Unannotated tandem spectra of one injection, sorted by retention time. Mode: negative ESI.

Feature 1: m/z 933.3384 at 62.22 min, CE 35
499.3579=9.0|536.4218=10.5|563.3641=11.3|633.4236=18.7|686.6293=6.4|758.4857=11.3|790.5081=13.3|800.3068=21.1|803.0345=12.6|823.4919=8.3|
833.8492=10.5|847.5540=15.3|848.2867=8.9|850.2056=11.2|872.0601=16.0|890.2925=100.0|911.6420=13.4|916.5363=13.1

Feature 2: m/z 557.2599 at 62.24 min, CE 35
497.3190=4.5|513.1653=100.0|535.0817=4.6|539.1224=5.7

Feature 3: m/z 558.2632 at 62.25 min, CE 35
175.0554=7.7|439.5259=4.6|472.1783=7.1|497.2343=5.7|512.3560=4.8|514.2186=100.0|522.3179=5.7|535.5828=14.3|539.2554=19.3|540.2766=7.3

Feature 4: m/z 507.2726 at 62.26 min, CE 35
227.0882=4.1|279.2761=100.0

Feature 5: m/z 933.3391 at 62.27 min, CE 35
298.1581=9.0|380.4447=5.3|475.3265=6.1|525.2980=4.9|587.0524=4.5|604.1562=9.8|605.4764=9.4|620.3802=5.3|739.6418=26.9|746.2455=9.5|
749.2336=6.6|847.2941=6.8|890.2085=100.0|902.3837=11.8|910.8747=14.9|916.2606=12.1

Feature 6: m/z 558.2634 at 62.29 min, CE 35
173.1181=4.4|174.9977=7.3|439.3912=4.4|497.3600=17.2|498.2231=5.8|512.2406=4.3|513.2373=17.8|514.2048=100.0|535.7195=5.3|539.2845=24.0|
540.4843=8.0

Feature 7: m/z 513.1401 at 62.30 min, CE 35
163.0783=46.9|291.3419=8.6|325.1674=4.9|349.1458=100.0|367.2188=4.7|439.1265=5.9|466.7381=5.7|469.2738=49.1|477.1804=4.0|479.3333=4.5|
495.3987=6.7

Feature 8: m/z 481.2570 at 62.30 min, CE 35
153.0320=11.7|227.0912=5.0|245.1114=100.0|253.1970=17.5|281.0273=5.3|463.2666=4.7

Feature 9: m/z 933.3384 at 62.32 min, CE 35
306.3322=26.9|532.0353=29.0|605.2796=11.9|616.4028=11.3|668.3781=10.7|729.4473=19.4|740.4808=12.0|754.1261=10.7|786.1588=39.2|799.5319=12.4|
800.4053=8.5|811.3264=15.5|846.4710=29.7|847.6118=17.6|872.6572=12.5|874.1711=11.3|890.2908=100.0|897.9274=17.9

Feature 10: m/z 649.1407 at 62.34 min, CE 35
605.1826=100.0|630.4692=4.5

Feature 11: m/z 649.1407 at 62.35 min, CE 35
346.3265=4.2|589.3928=4.2|592.1149=4.8|604.1979=7.3|605.4734=55.7|606.2469=100.0|631.1837=5.7|632.4441=8.9

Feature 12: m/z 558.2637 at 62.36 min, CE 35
174.9703=5.6|439.2756=4.5|497.1487=12.5|498.5563=5.1|512.2003=6.0|514.0121=100.0|535.5743=8.1|539.2886=15.4|540.2510=12.1

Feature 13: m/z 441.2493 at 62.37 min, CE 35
164.0209=12.9|294.1920=33.1|297.2032=12.9|338.3551=23.8|343.2195=33.8|353.3487=19.6|379.1520=12.9|381.3448=35.2|383.1312=23.6|395.2290=95.5|
397.4789=55.6|399.2771=29.9|403.0770=40.9|405.3303=61.7|406.3101=32.7|421.3619=29.0|423.1457=100.0|426.7171=47.3

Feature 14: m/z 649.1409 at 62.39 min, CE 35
605.1891=100.0|630.5342=4.4

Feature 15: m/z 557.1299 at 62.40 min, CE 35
471.2201=4.5|513.1014=100.0|539.1938=5.4

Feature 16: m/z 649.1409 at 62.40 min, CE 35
541.6899=4.7|587.6172=11.6|604.1011=9.3|605.5065=76.9|606.4229=100.0|617.3788=4.8|618.3931=4.0|631.2582=9.3|632.2664=5.3

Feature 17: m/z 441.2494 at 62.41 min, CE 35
309.3733=11.3|312.2950=7.2|335.3780=10.4|340.7648=8.1|350.9962=9.7|367.3389=6.4|373.4050=11.7|381.2810=19.6|393.7525=11.0|395.0490=100.0|
395.7237=6.7|397.3554=51.3|399.3905=21.8|411.4939=6.8|419.3536=11.0|421.0659=7.2|422.7338=10.4|423.3598=20.9

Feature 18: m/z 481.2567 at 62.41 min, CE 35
152.9698=13.4|227.0766=6.1|245.0954=100.0|253.1660=15.5|281.0810=4.2

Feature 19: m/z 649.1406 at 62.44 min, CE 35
605.2681=100.0

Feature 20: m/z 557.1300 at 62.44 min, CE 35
471.1983=4.3|513.1367=100.0

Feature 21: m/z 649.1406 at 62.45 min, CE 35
587.3182=8.9|588.1066=8.0|605.3969=72.0|606.3609=100.0|631.3757=12.4|632.4535=10.1

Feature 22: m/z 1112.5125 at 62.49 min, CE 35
821.4988=8.0|838.8374=34.9|839.4518=100.0|926.4152=5.2|965.5110=4.2|982.3838=6.4|983.3733=58.0|1019.5370=5.9|1050.4476=4.8|1068.5403=5.6|
1076.2284=5.1|1093.2900=11.3|1094.3401=91.5

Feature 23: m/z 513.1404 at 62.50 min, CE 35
144.9933=4.6|163.0988=39.8|325.1359=7.1|338.2011=5.8|349.2175=100.0|367.1783=6.2|469.1729=58.2|495.4050=7.1

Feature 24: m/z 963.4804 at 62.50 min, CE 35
318.3181=8.0|336.1038=49.7|554.3507=14.5|572.3460=17.1|659.3018=8.7|832.6391=5.6|858.4587=9.6|876.4764=100.0|902.3882=9.3|919.3570=33.0|
945.5112=17.1

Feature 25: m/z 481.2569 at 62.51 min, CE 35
153.0164=10.1|245.0974=100.0|253.2489=18.9

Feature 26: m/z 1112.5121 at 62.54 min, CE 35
821.5093=7.4|837.4114=5.6|838.5363=27.8|839.3916=100.0|982.4734=12.4|983.4998=45.6|1068.4204=5.6|1076.3973=5.6|1093.3787=21.3|1094.4270=84.2

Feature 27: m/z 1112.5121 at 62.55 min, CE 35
821.5009=5.4|822.5211=4.9|839.3912=90.6|840.4563=100.0|966.3527=5.5|983.4183=37.0|984.4597=52.8|1019.0859=5.7|1020.2786=7.0|1069.1062=5.9|
1076.3934=4.9|1077.3948=4.7|1094.3942=63.5|1095.3556=88.1

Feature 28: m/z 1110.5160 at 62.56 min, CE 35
837.3762=100.0|981.3909=40.3|1017.3121=5.7|1066.5547=5.6|1074.4558=5.5|1092.5059=81.7

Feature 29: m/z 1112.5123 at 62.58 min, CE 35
821.4434=5.4|837.4716=6.6|838.5480=25.6|839.4091=100.0|982.6855=12.0|983.4780=37.5|1068.4871=4.9|1075.8142=4.1|1093.5980=29.4|1094.3773=78.5

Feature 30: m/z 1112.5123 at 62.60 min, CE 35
821.3688=6.1|822.4143=4.8|839.3733=100.0|840.4083=95.5|926.3909=5.3|983.4340=42.5|984.3726=40.7|1019.5154=5.6|1020.3936=4.1|1068.3856=6.2|
1077.3999=5.5|1093.8208=4.1|1094.4478=68.7|1095.3975=70.6

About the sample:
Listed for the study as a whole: Petroselinum crispum, blank sample
Mass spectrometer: LTQ-FT (Thermo Fisher Scientific)
This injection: organism: Petroselinum crispum; tissue: shoot; cultivar: Paramount
Project: LC-MS analysis of parsley
